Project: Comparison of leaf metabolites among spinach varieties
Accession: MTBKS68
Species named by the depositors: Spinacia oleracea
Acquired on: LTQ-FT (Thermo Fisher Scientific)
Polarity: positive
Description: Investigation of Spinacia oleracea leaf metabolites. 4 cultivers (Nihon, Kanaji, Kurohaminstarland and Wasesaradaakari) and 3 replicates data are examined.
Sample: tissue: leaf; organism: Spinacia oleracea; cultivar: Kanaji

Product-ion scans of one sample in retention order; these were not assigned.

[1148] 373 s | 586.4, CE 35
>30%:
351.8	468.7
10-30%:
235.1

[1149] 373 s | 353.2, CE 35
>30%:
235.2	236.2

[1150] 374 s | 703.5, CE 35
>30%:
351.0	468.9
<10%:
586.4

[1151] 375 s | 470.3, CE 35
>30%:
235.1	236.2	351.9	353.0

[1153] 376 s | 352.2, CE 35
>30%:
235.1

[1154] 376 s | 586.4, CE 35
>30%:
351.9	468.4	469.1
10-30%:
235.2	351.1

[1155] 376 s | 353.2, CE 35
>30%:
235.1	236.1

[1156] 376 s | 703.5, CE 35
>30%:
468.8	586.1
10-30%:
557.0	585.5

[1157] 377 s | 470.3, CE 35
>30%:
352.1	353.0
10-30%:
235.2	236.3	323.2
<10%:
230.2

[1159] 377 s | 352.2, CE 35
>30%:
235.1

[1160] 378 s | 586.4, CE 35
>30%:
351.8	469.0
10-30%:
370.4	494.3	512.4	540.6	568.2
<10%:
476.5	488.5

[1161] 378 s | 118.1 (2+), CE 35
>30%:
58.4	59.3
10-30%:
118.2

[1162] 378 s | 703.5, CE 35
>30%:
465.0	566.8	602.0	668.2
10-30%:
274.9	406.9	659.7

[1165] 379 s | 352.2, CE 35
>30%:
235.1
10-30%:
306.1

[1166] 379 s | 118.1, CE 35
>30%:
58.4	59.4
10-30%:
118.4

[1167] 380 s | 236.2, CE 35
>30%:
118.2	119.2
10-30%:
86.3
<10%:
132.2

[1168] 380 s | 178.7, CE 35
>30%:
132.1	134.2	135.2
10-30%:
61.2	95.2	133.4	160.1	161.2
<10%:
62.3	84.3	136.3	147.1	150.3	162.2	169.1

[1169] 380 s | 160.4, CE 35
>30%:
100.3	114.3	118.3	142.1
10-30%:
132.2
<10%:
112.3	124.1	139.8	143.2	150.8

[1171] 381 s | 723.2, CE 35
>30%:
441.0	666.3
10-30%:
500.8	561.0
<10%:
291.0	366.1	381.2

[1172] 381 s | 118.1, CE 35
>30%:
58.4	59.4
<10%:
118.3

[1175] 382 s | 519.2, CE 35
>30%:
177.2

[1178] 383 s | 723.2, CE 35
>30%:
423.1
10-30%:
261.1	704.8

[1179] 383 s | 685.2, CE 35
>30%:
325.5	347.3	641.4

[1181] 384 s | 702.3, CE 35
>30%:
377.7

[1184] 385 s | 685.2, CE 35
>30%:
325.2

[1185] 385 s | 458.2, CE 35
>30%:
134.2	288.9	440.5	458.3
10-30%:
277.1	295.9

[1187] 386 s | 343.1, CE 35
>30%:
289.1	325.0	326.0
10-30%:
180.2	288.1	290.1	324.3
<10%:
144.9	163.2	258.9	271.1	272.1	306.8

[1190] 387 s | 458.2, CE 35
>30%:
134.2	190.5	277.4	288.7	295.2	368.2	412.5
<10%:
295.8

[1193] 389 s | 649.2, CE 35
>30%:
269.2

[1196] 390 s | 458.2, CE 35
>30%:
134.2	158.5	278.1	325.0	393.2
10-30%:
289.2	295.8
